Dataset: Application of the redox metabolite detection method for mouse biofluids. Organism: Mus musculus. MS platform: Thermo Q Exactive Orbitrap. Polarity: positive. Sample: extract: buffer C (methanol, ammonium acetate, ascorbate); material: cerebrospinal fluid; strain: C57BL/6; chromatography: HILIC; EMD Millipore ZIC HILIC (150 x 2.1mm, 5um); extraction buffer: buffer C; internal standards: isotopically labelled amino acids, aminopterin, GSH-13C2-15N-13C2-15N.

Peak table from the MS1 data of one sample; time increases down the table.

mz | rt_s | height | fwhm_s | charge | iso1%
305.268 | 1097 | 1.6e4 | 33 | - | -
139.018 | 1098 | 7.8e4 | 23 | - | -
139.050 | 1098 | 6.6e4 | 87 | - | -
232.043 | 1098 | 2.1e4 | 26 | - | -
352.921 | 1100 | 3.4e4 | 166 | - | -
109.076 | 1100 | 2.4e4 | 115 | - | -
138.103 | 1100 | 1.9e4 | 36 | - | -
155.154 | 1100 | 1.7e4 | 15 | - | -
309.227 | 1100 | 1.6e4 | 20 | - | -
424.363 | 1100 | 1.4e4 | 9 | - | -
256.983 | 1102 | 3.9e4 | 124 | - | -
438.841 | 1102 | 3.4e4 | 220 | - | -
224.185 | 1102 | 2.3e4 | 77 | - | -
144.043 | 1102 | 2.1e4 | 53 | - | -
177.112 | 1102 | 2.0e4 | 9 | - | -
273.253 | 1102 | 1.7e4 | 20 | - | -
116.115 | 1102 | 1.6e4 | 12 | - | -
686.200 | 1102 | 1.6e4 | 12 | - | -
118.094 | 1103 | 2.6e4 | 51 | - | -
141.102 | 1103 | 2.5e4 | 48 | - | -
244.932 | 1103 | 2.2e4 | 11 | - | -
142.948 | 1103 | 2.1e4 | 44 | - | -
184.133 | 1103 | 2.1e4 | 11 | - | -
278.268 | 1103 | 2.0e4 | 21 | - | -
140.959 | 1103 | 1.9e4 | 26 | - | -
468.389 | 1103 | 1.8e4 | 11 | - | -
164.107 | 1103 | 1.7e4 | 11 | - | -
262.143 | 1103 | 1.6e4 | 20 | - | -
166.123 | 1103 | 1.5e4 | 27 | - | -
139.018 | 1105 | 7.8e4 | 18 | - | -
102.013 | 1105 | 3.7e4 | 160 | - | -
127.075 | 1105 | 3.4e4 | 54 | - | -
84.044 | 1105 | 2.1e4 | 45 | - | -
218.895 | 1105 | 2.1e4 | 33 | - | -
137.071 | 1105 | 1.9e4 | 17 | - | -
187.133 | 1105 | 1.7e4 | 23 | - | -
413.884 | 1105 | 1.7e4 | 9 | - | -
219.971 | 1105 | 1.6e4 | 11 | - | -
300.923 | 1108 | 3.5e4 | 74 | - | -
185.092 | 1108 | 2.2e4 | 15 | - | -
